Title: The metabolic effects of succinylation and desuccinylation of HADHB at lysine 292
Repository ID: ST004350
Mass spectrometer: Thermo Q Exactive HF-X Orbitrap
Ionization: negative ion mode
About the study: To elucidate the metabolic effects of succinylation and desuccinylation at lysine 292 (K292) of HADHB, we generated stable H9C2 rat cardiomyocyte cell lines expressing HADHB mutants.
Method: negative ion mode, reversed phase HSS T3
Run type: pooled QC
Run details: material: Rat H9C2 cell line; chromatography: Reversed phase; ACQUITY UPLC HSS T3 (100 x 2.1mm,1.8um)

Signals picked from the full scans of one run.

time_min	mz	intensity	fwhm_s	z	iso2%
1.39	138.1276	6.3e5	6	-	-
1.39	254.9014	6.3e5	12	-	-
1.39	232.9016	5.3e5	6	-	-
1.39	250.8601	4.9e5	4	-	-
1.39	119.0532	4.5e5	4	-	-
1.40	159.0292	3.1e6	13	-	-
1.40	144.0653	2.1e6	26	-	-
1.40	142.0501	1.9e6	280	-	-
1.40	126.0299	6.8e5	6	-	-
1.40	99.0439	6.5e5	19	-	-
1.40	199.0967	5.8e5	5	-	-
1.40	397.1831	5.6e5	4	-	-
1.40	172.0971	5.0e5	4	-	-
1.40	119.9458	5.0e5	4	-	-
1.40	259.9706	4.4e5	6	-	-
1.41	129.0184	3.4e6	23	-	-
1.41	182.0456	8.5e5	6	-	-
1.41	209.0596	8.5e5	13	-	-
1.41	96.7188	6.2e5	4	-	-
1.41	107.0241	5.6e5	7	-	-
1.42	283.0674	2.6e6	7	-	-
1.42	297.2421	7.7e5	7	-	-
1.44	118.9682	3.3e6	22	-	-
1.44	234.8690	1.2e6	26	-	-
1.44	242.0792	9.7e5	33	-	-
1.44	238.9279	5.5e5	13	-	-
1.44	140.0453	4.6e5	5	-	-
1.45	160.0427	1.2e6	10	-	-
1.45	298.9305	1.1e6	19	-	-
1.45	147.0654	9.0e5	28	-	-
1.45	327.9340	8.2e5	19	-	-
1.45	236.8659	8.1e5	19	-	-
1.45	185.0812	7.3e5	10	-	-
1.45	157.0125	7.1e5	8	-	-
1.45	197.8069	6.6e5	20	-	-
1.45	195.8099	5.7e5	13	-	-
1.45	238.0942	5.4e5	7	-	-
1.45	132.8666	5.3e5	25	-	-
1.46	260.9759	2.1e6	19	-	-
1.46	198.9746	8.4e5	21	-	-
1.46	392.1197	8.3e5	5	-	-
1.46	280.9796	7.2e5	16	-	-
1.46	100.0393	6.7e5	21	-	-
1.46	154.0499	5.5e5	7	-	-
1.46	340.9143	4.4e5	5	-	-
1.47	344.0753	2.7e6	5	-	-
1.47	283.9544	4.9e5	5	-	-
1.49	203.0488	4.0e6	10	-	-
1.49	236.9307	1.8e6	12	-	-
1.49	169.0607	1.5e6	10	-	-
1.49	401.1111	1.5e6	10	-	-
1.49	282.9576	1.3e6	17	-	-
1.49	85.0032	1.2e6	25	-	-
1.49	113.0345	1.1e6	49	-	-
1.49	485.0925	9.9e5	7	-	-
1.49	100.0030	9.6e5	6	-	-
1.49	172.9977	8.4e5	9	-	-
1.49	92.0104	7.7e5	5	-	-
1.49	172.1416	7.0e5	21	-	-
1.49	115.0296	6.9e5	5	-	-
1.49	423.0939	6.8e5	7	-	-
1.49	244.9841	5.7e5	7	-	-
1.50	305.0220	1.6e6	19	-	-
1.50	382.1365	1.3e6	6	-	-
1.50	258.9132	1.3e6	13	-	-
1.50	197.0423	1.2e6	12	-	-
1.50	533.1847	1.2e6	6	-	-
1.50	312.0945	7.3e5	6	-	-
1.50	340.0902	5.8e5	8	-	-
1.50	107.0352	5.6e5	13	-	-
1.50	213.1857	5.6e5	12	-	-
1.51	376.1177	2.3e6	13	-	-
1.51	178.9622	1.6e6	22	-	-
1.51	75.5156	8.9e5	9	-	-
1.51	329.0838	8.8e5	22	-	-
1.51	422.0248	8.3e5	5	-	-
1.51	245.1138	6.6e5	8	-	-
1.51	75.5179	6.5e5	8	-	-
1.51	234.9987	6.4e5	9	-	-
1.51	141.0288	5.5e5	9	-	-
1.53	356.1198	2.3e6	9	-	-
1.53	463.1126	1.5e6	10	-	-
1.53	145.0972	5.7e5	8	-	-
1.53	483.9817	4.4e5	11	-	-
1.54	252.4898	2.7e6	19	-	-
1.54	386.0358	1.2e6	10	-	-
1.54	364.9592	8.5e5	8	-	-
1.54	157.0607	7.0e5	19	-	-
1.54	136.0336	6.1e5	5	-	-
1.54	274.8390	5.9e5	11	-	-
1.54	80.9621	4.8e5	9	-	-
1.54	358.8605	4.5e5	7	-	-
1.55	96.9756	2.2e6	9	-	-
1.55	151.0423	2.1e6	10	-	-
1.55	267.0921	9.8e5	7	-	-
1.55	92.0242	9.2e5	17	-	-
1.55	216.0870	9.0e5	13	-	-
1.55	121.0386	6.4e5	21	-	-
1.55	110.0349	6.0e5	54	-	-
1.55	127.0002	4.8e5	7	-	-
